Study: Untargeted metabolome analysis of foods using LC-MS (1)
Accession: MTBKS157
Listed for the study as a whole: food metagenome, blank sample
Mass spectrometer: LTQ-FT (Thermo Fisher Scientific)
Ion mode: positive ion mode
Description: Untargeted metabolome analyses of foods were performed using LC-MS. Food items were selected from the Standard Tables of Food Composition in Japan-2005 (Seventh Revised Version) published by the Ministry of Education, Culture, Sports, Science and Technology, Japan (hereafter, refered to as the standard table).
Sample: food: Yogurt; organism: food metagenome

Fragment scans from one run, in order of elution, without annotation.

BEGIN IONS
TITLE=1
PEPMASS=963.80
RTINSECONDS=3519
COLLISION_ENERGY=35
943.809 9
934.080 100
928.768 9
919.731 31
919.100 9
905.567 12
904.738 8
900.478 31
898.624 8
885.352 11
877.340 8
867.798 13
862.696 8
843.871 14
797.066 8
742.657 26
731.222 19
576.851 9
END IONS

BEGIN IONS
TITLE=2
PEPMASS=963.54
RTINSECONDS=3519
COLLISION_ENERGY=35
949.156 22
944.980 9
935.666 9
934.035 100
919.940 9
919.330 51
907.636 11
905.725 25
900.301 76
898.644 22
882.834 27
853.161 15
789.478 10
784.406 11
754.108 11
576.173 10
552.052 12
517.827 9
END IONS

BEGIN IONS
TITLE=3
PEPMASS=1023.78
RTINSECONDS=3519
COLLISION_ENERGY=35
1005.916 65
1002.254 100
993.174 11
984.085 50
891.316 49
859.445 50
END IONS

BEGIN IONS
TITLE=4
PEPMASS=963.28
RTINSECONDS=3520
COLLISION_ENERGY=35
933.922 100
926.588 32
921.391 39
919.707 63
905.706 95
900.619 28
899.953 100
898.773 31
864.774 37
862.615 35
840.503 28
833.387 63
685.651 41
669.678 39
618.002 58
574.487 35
518.874 44
475.452 22
END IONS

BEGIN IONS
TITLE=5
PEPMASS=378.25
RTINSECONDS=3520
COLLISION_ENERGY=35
360.992 100
360.030 20
346.845 17
342.663 45
328.895 27
304.333 11
300.911 18
288.783 44
263.182 15
251.217 20
214.896 12
201.182 16
195.159 12
181.090 13
169.144 21
155.026 33
145.091 13
133.053 18
END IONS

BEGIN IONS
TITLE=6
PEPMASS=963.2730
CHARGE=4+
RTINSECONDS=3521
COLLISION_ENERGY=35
1999.314 19
1991.818 15
1989.777 15
1988.681 42
1984.319 24
1983.157 23
1977.856 46
1973.792 17
1970.842 91
1951.424 72
1933.925 100
1930.055 15
1914.500 15
1207.194 27
1137.225 21
1037.034 36
933.988 14
742.532 12
END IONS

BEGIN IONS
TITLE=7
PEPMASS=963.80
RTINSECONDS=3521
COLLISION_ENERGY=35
934.958 8
934.039 100
926.983 20
919.467 33
910.334 8
905.749 10
901.317 19
900.500 70
898.698 12
875.477 11
862.653 8
844.153 8
836.501 9
760.134 9
657.889 12
560.880 8
518.035 9
512.777 8
END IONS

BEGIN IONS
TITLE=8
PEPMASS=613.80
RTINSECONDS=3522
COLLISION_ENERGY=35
602.084 90
600.515 20
597.002 77
596.356 47
594.640 39
578.823 25
578.177 13
576.529 33
567.081 100
566.094 16
558.967 54
551.563 27
525.704 42
514.136 48
499.341 46
369.303 34
339.298 43
291.003 13
END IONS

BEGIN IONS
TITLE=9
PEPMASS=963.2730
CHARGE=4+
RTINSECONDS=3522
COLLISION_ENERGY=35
1997.223 18
1994.278 100
1985.793 39
1980.584 9
1979.757 10
1978.692 26
1971.371 13
1965.769 9
1949.702 58
1937.140 13
1926.124 9
1918.524 9
1896.542 46
1886.859 13
1207.288 20
933.726 25
900.142 9
614.031 9
END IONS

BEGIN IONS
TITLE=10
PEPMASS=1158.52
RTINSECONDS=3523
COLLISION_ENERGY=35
1147.729 23
1143.074 100
1141.765 37
1140.371 6
1094.974 13
1035.811 10
696.464 15
628.389 13
END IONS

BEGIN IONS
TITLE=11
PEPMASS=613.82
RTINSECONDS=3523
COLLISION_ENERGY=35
600.643 14
596.529 17
595.757 100
591.283 50
590.359 41
585.327 19
557.193 87
526.160 20
470.967 16
437.906 46
421.256 69
409.391 22
403.354 40
369.425 37
295.231 31
292.300 16
238.184 37
203.881 17
END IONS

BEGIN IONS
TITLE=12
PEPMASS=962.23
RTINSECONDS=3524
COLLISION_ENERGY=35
896.122 54
895.432 100
864.102 74
727.025 27
END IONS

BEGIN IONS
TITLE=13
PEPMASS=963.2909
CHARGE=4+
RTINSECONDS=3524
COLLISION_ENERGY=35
1999.992 9
1998.968 100
1997.719 28
1982.030 13
1966.041 17
1944.402 9
1378.166 11
1293.413 13
1207.502 46
1159.827 9
1137.487 29
1037.189 28
1008.543 9
984.750 9
934.217 19
919.336 14
905.745 8
900.589 28
END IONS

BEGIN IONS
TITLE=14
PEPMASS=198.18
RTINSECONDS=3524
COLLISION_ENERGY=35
180.136 100
163.111 43
156.836 33
135.025 40
128.104 86
125.065 32
120.908 71
113.952 53
111.119 92
107.040 82
99.891 39
96.923 84
94.943 46
92.961 48
82.867 87
80.891 49
78.983 36
68.991 37
END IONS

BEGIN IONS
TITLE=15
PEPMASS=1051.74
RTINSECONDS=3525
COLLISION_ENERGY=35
1035.448 100
1032.970 6
1029.585 82
1027.159 6
1011.043 71
1007.362 19
982.444 21
925.194 40
865.475 38
862.941 10
840.336 10
689.321 11
643.985 7
544.591 26
END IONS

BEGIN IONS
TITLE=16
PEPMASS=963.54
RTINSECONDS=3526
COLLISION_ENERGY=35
934.142 100
921.378 11
919.868 48
919.267 48
917.562 8
906.905 17
905.880 42
901.218 8
900.276 19
898.565 13
891.048 6
861.353 12
829.827 6
825.376 16
797.694 17
754.227 8
739.732 13
714.476 11
END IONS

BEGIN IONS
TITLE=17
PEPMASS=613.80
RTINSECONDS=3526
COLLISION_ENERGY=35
598.912 17
595.287 79
586.013 100
578.017 16
577.137 17
573.009 12
567.373 21
553.198 7
515.021 26
501.270 12
492.124 18
455.238 36
406.154 19
395.653 13
385.452 10
355.960 9
341.165 26
301.337 18
END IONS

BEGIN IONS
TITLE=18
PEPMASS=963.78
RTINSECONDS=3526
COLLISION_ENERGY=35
940.710 22
934.491 73
933.850 100
927.242 19
920.137 22
919.199 35
905.980 54
900.698 48
898.808 20
894.644 18
891.589 22
864.533 23
862.450 19
813.255 28
807.611 21
797.582 35
632.908 30
625.882 19
END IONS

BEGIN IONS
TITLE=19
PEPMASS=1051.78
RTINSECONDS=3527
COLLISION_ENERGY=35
1028.654 100
977.463 24
975.895 15
974.593 50
971.294 52
967.676 7
965.907 16
END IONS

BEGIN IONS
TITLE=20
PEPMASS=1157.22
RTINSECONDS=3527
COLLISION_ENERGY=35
1133.780 82
1128.751 51
1127.558 32
1121.720 88
1097.056 95
1094.470 100
1073.520 10
1072.562 20
1000.946 31
1000.103 10
977.652 24
945.480 55
898.861 23
876.136 23
850.051 15
793.360 17
725.730 74
654.490 18
END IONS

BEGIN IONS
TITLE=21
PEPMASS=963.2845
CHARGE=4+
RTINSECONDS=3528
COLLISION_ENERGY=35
1996.980 34
1991.788 17
1990.458 70
1983.550 11
1979.502 16
1978.812 15
1976.802 14
1945.685 100
1944.444 11
1939.718 21
1932.324 76
1929.733 18
1904.944 27
1893.755 17
1893.099 99
1207.166 69
1036.731 23
933.830 39
END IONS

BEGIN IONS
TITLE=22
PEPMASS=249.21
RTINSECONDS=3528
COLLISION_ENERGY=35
231.113 32
226.853 2
224.823 1
220.892 1
203.039 1
193.144 4
191.102 2
177.062 1
175.082 9
173.039 100
149.052 4
146.969 2
114.893 23
END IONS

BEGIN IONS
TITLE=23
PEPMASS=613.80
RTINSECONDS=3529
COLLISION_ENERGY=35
596.348 62
583.124 21
579.346 10
574.623 12
570.257 100
568.331 12
567.276 11
554.224 31
553.267 21
539.549 33
517.142 13
475.048 34
381.374 8
365.404 10
353.269 9
313.231 10
255.249 7
205.038 25
END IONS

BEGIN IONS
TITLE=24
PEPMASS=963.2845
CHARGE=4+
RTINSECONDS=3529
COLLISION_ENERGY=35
1999.057 31
1986.982 17
1975.112 39
1973.715 100
1952.242 20
1946.712 14
1930.519 27
1923.585 97
1910.537 15
1207.342 92
1195.341 17
1151.855 15
1137.277 44
1036.835 34
934.079 52
919.536 43
905.443 24
900.341 47
END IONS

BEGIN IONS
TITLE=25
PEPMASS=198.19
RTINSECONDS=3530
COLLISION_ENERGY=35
180.020 70
170.098 25
152.005 14
141.998 15
128.118 25
123.009 15
121.053 57
114.009 23
110.937 40
109.999 24
106.891 68
99.993 18
96.982 100
95.082 54
92.905 24
82.992 77
78.880 23
68.995 39
END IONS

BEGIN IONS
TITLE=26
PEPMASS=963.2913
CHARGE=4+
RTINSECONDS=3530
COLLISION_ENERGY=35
1995.501 18
1993.431 100
1974.357 15
1947.984 23
1943.553 21
1939.893 12
1936.729 33
1934.600 22
1929.287 13
1891.516 18
1884.397 10
1848.773 12
1751.303 32
1207.156 23
1137.299 30
1036.576 26
933.840 23
857.513 12
END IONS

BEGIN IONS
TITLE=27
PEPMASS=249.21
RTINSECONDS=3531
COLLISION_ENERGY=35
231.208 36
228.884 3
221.073 2
207.834 4
207.076 5
203.972 2
193.218 1
189.075 6
174.926 14
172.869 100
162.924 3
159.077 2
140.827 2
125.167 3
116.902 19
115.019 25
108.042 3
87.089 1
END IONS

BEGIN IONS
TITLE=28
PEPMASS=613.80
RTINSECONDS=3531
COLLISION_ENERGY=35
596.722 24
595.656 100
594.795 6
586.043 34
584.062 15
572.627 4
569.110 27
555.250 8
535.312 21
505.282 7
470.820 9
454.442 20
443.792 6
378.893 9
365.040 10
355.196 27
334.280 7
301.272 11
END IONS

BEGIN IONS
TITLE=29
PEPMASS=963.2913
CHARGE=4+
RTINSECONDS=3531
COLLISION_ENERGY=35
1996.897 40
1973.615 24
1915.137 29
1379.322 19
1378.516 17
1293.854 18
1245.086 17
1207.832 76
1196.476 16
1161.623 19
1151.936 20
1137.645 27
1037.132 29
984.800 19
934.242 100
919.588 31
901.388 26
900.537 39
END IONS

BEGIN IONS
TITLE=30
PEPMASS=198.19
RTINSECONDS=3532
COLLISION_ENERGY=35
180.078 42
163.005 29
151.996 12
142.088 22
139.118 17
135.124 15
128.107 43
124.950 18
121.035 52
114.045 15
110.922 72
107.001 68
100.006 31
96.993 100
94.967 45
92.965 59
82.985 64
80.922 22
END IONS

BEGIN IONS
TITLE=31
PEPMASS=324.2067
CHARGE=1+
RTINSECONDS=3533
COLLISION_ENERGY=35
268.172 100
212.158 4
END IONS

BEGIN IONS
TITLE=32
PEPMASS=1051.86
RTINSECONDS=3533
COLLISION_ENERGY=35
1035.711 26
1002.983 42
1001.258 100
998.017 12
969.544 16
937.891 38
518.580 25
485.333 31
END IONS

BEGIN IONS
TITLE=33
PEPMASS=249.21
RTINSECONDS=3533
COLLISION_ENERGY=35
240.143 3
231.150 31
228.085 3
208.160 2
207.140 2
205.081 1
193.058 5
191.048 1
189.025 3
174.975 8
172.918 100
160.999 2
159.029 1
116.843 10
114.907 29
109.009 3
100.904 7
END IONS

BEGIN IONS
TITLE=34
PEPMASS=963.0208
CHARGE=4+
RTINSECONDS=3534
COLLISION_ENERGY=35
1999.140 15
1996.946 15
1996.255 22
1994.468 13
1990.137 100
1976.087 12
1964.834 14
1952.405 12
1951.215 39
1937.120 29
1930.764 10
1928.316 8
1926.338 10
1916.233 27
1862.946 10
1207.111 40
919.455 23
900.317 9
END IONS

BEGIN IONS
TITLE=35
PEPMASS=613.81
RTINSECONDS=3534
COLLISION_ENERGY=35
603.715 39
595.122 100
578.190 36
570.129 53
568.875 31
557.468 28
535.566 36
525.490 23
524.873 25
520.915 29
512.220 20
511.134 14
479.052 20
406.367 20
375.965 19
357.210 27
342.278 22
297.345 16
END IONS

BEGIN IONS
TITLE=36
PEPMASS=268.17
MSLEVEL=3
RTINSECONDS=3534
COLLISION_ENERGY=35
252.199 7
212.045 100
END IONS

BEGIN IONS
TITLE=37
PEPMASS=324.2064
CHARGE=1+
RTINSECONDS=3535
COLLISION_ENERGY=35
268.141 100
212.054 1
END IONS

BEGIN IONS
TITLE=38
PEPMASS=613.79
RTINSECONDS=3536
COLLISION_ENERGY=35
597.058 17
596.113 31
595.277 100
590.232 56
577.087 18
575.189 8
572.461 13
570.577 51
569.197 30
566.714 45
531.108 19
518.231 14
475.743 30
444.218 17
436.152 23
405.653 28
391.252 15
323.917 18
END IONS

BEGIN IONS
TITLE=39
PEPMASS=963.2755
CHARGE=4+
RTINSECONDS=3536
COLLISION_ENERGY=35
1990.369 83
1986.678 11
1984.063 12
1983.007 100
1961.304 17
1958.797 11
1955.097 22
1938.864 18
1931.493 13
1929.866 13
1900.691 27
1889.783 14
1293.249 10
1207.231 19
1137.174 18
1037.134 9
933.797 12
919.241 10
END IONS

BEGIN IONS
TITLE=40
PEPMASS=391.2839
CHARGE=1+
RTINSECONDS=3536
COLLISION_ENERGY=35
375.048 23
374.299 74
357.074 53
356.196 21
347.166 20
334.403 12
279.946 41
279.039 50
261.779 14
261.043 100
234.960 26
207.168 15
181.174 31
167.818 36
166.912 40
149.990 19
149.067 93
128.962 16
END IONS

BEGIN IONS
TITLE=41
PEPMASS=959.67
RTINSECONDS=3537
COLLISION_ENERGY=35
942.106 11
930.966 100
922.838 21
922.051 13
890.070 16
861.197 27
827.015 54
721.612 26
544.053 36
494.271 34
END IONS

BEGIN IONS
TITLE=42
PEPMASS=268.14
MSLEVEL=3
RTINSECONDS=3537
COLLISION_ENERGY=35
252.196 6
212.058 100
END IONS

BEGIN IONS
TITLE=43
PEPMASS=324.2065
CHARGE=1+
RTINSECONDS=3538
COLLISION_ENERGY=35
268.155 100
212.146 3
END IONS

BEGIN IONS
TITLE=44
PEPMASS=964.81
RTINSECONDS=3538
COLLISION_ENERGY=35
953.400 33
934.944 100
920.969 61
920.313 55
906.680 22
900.980 50
900.234 36
899.349 34
846.492 15
843.753 18
815.223 31
779.156 17
774.623 18
725.116 35
669.600 16
625.429 30
518.429 15
489.665 24
END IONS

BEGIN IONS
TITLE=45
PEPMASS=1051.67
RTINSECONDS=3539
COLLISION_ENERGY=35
1036.796 46
1033.572 100
1005.722 85
981.895 23
874.978 22
873.772 92
716.797 25
END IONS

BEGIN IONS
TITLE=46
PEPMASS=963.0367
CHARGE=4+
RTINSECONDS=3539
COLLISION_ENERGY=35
1994.806 89
1990.240 23
1986.647 9
1984.310 14
1980.942 100
1976.867 38
1975.574 15
1972.296 22
1960.440 17
1954.737 14
1946.264 10
1941.878 10
1926.289 11
1862.377 13
1839.214 11
1801.452 16
1162.464 10
919.493 10
END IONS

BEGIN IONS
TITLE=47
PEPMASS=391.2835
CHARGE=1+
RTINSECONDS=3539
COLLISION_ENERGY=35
375.128 36
374.165 56
361.282 11
356.982 33
343.083 52
341.016 13
339.250 16
279.965 86
278.758 15
261.164 38
209.129 13
197.085 13
181.132 10
177.162 13
167.947 26
166.968 27
150.032 40
148.935 100
END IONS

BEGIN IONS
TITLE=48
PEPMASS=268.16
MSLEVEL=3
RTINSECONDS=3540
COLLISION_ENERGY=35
252.047 6
212.083 100
183.866 1
END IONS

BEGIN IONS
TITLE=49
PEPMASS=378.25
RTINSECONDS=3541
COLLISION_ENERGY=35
363.031 12
360.978 100
360.294 63
342.936 58
337.085 11
336.108 10
327.919 19
325.159 14
319.152 18
317.271 20
314.912 11
311.243 36
288.851 39
267.173 15
144.899 37
137.162 16
135.092 10
126.924 12
END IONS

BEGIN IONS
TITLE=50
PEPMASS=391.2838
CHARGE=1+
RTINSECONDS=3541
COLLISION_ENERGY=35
375.296 24
374.286 38
357.040 12
356.283 14
343.074 23
331.798 6
329.162 17
279.743 100
261.114 36
221.154 17
200.927 6
196.867 13
183.190 6
165.182 6
163.100 13
150.064 30
149.016 37
138.908 5
END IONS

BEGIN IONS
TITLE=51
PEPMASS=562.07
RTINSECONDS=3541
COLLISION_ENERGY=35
544.702 69
543.909 100
542.801 53
541.125 17
521.116 17
519.358 27
508.045 28
503.483 46
480.895 30
462.418 11
440.977 9
431.044 42
425.502 30
400.981 18
385.173 41
375.058 11
363.296 37
312.659 9
END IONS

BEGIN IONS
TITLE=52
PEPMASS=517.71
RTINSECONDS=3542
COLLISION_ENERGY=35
500.478 16
499.720 82
495.201 79
481.228 34
474.944 47
471.575 44
468.440 51
463.331 100
458.259 14
442.893 30
421.872 11
419.088 18
393.069 37
375.075 19
327.250 22
282.332 19
278.163 35
END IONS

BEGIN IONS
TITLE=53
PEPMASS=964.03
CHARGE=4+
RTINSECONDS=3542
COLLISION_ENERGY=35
1999.689 25
1995.471 52
1994.045 28
1971.434 26
1964.080 9
1951.349 100
1947.349 25
1378.503 14
1207.645 26
1195.565 11
1137.578 27
1037.086 30
995.652 9
985.100 10
934.153 39
919.604 41
900.388 13
867.625 12
END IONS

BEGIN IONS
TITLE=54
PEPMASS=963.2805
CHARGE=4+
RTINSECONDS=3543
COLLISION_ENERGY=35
1989.339 49
1972.188 34
1964.571 79
1939.894 29
1936.013 29
1934.095 87
1913.605 20
1909.911 28
1891.520 26
1795.537 23
1207.285 90
1170.543 23
1137.308 46
1036.898 37
934.060 100
919.629 36
905.391 21
844.772 23
END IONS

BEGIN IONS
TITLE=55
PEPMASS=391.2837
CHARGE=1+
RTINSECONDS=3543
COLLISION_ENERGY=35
375.193 17
374.423 51
361.044 33
357.098 19
346.365 31
343.317 27
325.025 17
280.060 50
279.343 35
261.155 44
260.141 23
258.157 13
169.193 12
166.964 23
151.046 15
150.002 31
149.000 100
144.868 14
END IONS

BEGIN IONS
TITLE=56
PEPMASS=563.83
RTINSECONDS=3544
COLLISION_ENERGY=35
547.442 27
545.350 22
528.193 100
527.399 60
504.578 10
497.320 19
467.117 85
415.025 27
392.319 38
290.750 24
END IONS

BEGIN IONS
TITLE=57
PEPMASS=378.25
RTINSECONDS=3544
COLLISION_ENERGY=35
369.218 9
361.261 100
360.225 83
346.949 11
343.064 15
337.411 9
332.128 15
329.233 51
301.067 11
288.909 45
287.168 12
268.909 16
245.139 10
226.843 9
216.980 11
183.123 10
136.917 11
135.093 11
END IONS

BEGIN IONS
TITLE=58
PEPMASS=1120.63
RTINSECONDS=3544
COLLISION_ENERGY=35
1102.242 82
1098.365 74
1092.736 77
1056.836 84
1050.063 32
1036.424 99
990.301 100
766.421 27
END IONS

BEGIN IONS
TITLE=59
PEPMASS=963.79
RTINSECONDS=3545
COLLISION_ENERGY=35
945.914 4
935.214 5
933.947 100
919.629 34
914.412 5
906.023 11
900.727 19
898.543 11
862.764 5
853.422 15
829.891 4
797.516 21
781.885 6
742.433 8
705.338 9
685.593 4
668.484 5
504.443 6
END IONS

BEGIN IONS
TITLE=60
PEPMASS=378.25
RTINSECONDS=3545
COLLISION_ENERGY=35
361.196 100
360.047 50
343.250 24
336.894 16
329.046 30
314.983 17
291.331 10
268.752 8
255.005 15
243.029 8
216.841 7
207.158 10
201.222 11
191.178 7
156.883 10
151.126 11
135.061 10
122.905 12
END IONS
